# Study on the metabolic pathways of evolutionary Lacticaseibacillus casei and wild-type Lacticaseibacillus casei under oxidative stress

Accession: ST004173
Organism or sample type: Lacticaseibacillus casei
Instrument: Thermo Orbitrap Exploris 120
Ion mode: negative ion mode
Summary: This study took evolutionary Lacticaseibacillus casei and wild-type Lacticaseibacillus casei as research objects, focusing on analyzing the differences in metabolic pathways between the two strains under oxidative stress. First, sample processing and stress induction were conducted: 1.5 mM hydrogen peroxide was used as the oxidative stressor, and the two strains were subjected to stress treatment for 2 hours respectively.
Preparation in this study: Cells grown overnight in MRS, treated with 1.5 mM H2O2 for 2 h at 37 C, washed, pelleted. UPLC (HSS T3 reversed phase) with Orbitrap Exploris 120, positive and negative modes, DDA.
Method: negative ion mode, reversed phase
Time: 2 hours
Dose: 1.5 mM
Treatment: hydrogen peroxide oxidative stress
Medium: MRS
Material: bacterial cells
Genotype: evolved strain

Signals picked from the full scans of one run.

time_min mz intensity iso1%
1.07 325.9969 7.5e5 -
1.07 628.0700 7.5e5 -
1.08 360.1298 3.5e6 -
1.08 256.0940 3.0e6 15
1.08 399.0963 1.8e6 24
1.08 217.0830 1.7e6 -
1.08 185.0568 1.7e6 -
1.08 361.1413 1.6e6 -
1.08 187.0726 1.3e6 -
1.08 596.1342 1.3e6 36
1.08 373.1727 1.2e6 -
1.08 248.0541 1.1e6 -
1.08 457.6610 1.1e6 -
1.08 552.2900 1.0e6 -
1.08 461.0652 9.0e5 48
1.08 217.0466 9.0e5 -
1.08 163.0402 7.6e5 -
1.08 422.1567 7.4e5 -
1.08 401.1312 6.5e5 -
1.08 556.7350 6.3e5 57
1.08 387.1145 6.3e5 -
1.08 317.1465 5.8e5 -
1.08 339.0936 5.5e5 -
1.08 332.1464 2.2e6 19
1.08 425.0051 1.8e6 38
1.08 479.6741 1.6e6 49
1.08 196.0616 7.8e5 -
1.08 667.0921 7.3e5 -
1.08 404.1144 4.8e5 -
1.08 359.1572 1.6e6 18
1.08 250.0583 1.4e6 -
1.08 291.0656 1.4e6 27
1.08 288.1202 1.1e6 -
1.08 604.2220 9.2e5 26
1.08 960.3548 8.1e5 65
1.08 379.1359 6.4e5 -
1.08 370.1372 5.1e5 -
1.08 264.0279 4.6e5 -
1.09 304.1514 2.1e6 15
1.09 704.2382 1.8e6 -
1.09 355.0440 1.2e6 -
1.09 487.2160 1.2e6 -
1.09 916.3293 8.6e5 49
1.09 427.1949 6.6e5 -
1.09 376.0662 3.5e6 12
1.09 540.2421 1.7e6 -
1.09 376.1358 8.8e5 -
1.09 343.2098 5.9e5 -
1.09 531.2055 5.3e5 -
1.09 675.2586 5.0e5 -
1.10 316.1514 2.5e6 10
1.10 414.1630 7.6e5 -
1.10 239.0675 5.9e5 -
1.10 429.1262 5.9e5 -
1.10 644.2533 1.5e6 31
1.10 346.1618 1.2e6 19
1.10 554.0780 1.2e6 -
1.10 426.2471 1.1e6 -
1.10 379.1722 8.4e5 -
1.10 958.3763 6.5e5 -
1.10 538.1791 6.0e5 -
1.10 349.1616 5.0e5 -
1.10 262.0570 4.5e5 -
1.11 187.1089 3.2e6 8
1.11 258.1823 2.0e6 -
1.11 288.1566 1.7e6 -
1.11 386.1681 9.1e5 -
1.11 303.1395 6.7e5 -
1.11 325.1519 4.6e5 -
1.11 420.2351 2.2e6 23
1.11 400.1837 2.1e6 16
1.11 585.2879 2.0e6 30
1.11 390.1183 1.9e6 -
1.11 350.0756 1.7e6 -
1.11 472.2041 1.2e6 -
1.11 355.1621 1.1e6 -
1.11 374.1564 9.7e5 -
1.11 655.1987 9.1e5 -
1.11 261.1092 8.4e5 -
1.11 744.2995 8.2e5 62
1.11 416.1785 7.7e5 -
1.11 604.1409 7.0e5 -
1.11 534.2300 6.7e5 -
1.11 421.1825 6.6e5 -
1.12 274.1409 3.6e6 12
1.12 309.1095 3.3e6 15
1.12 412.1127 2.7e6 14
1.12 329.0925 2.1e6 15
1.12 343.1621 1.9e6 -
1.12 629.2544 1.8e6 23
1.12 353.1564 1.7e6 -
1.12 276.0177 1.3e6 -
1.12 115.0037 1.2e6 -
1.12 421.1463 1.1e6 -
1.12 357.1414 1.0e6 -
1.12 645.1429 9.8e5 -
1.12 238.0722 8.9e5 -
1.12 513.1949 8.9e5 25
1.12 88.0040 8.2e5 -
1.12 339.0599 8.1e5 -
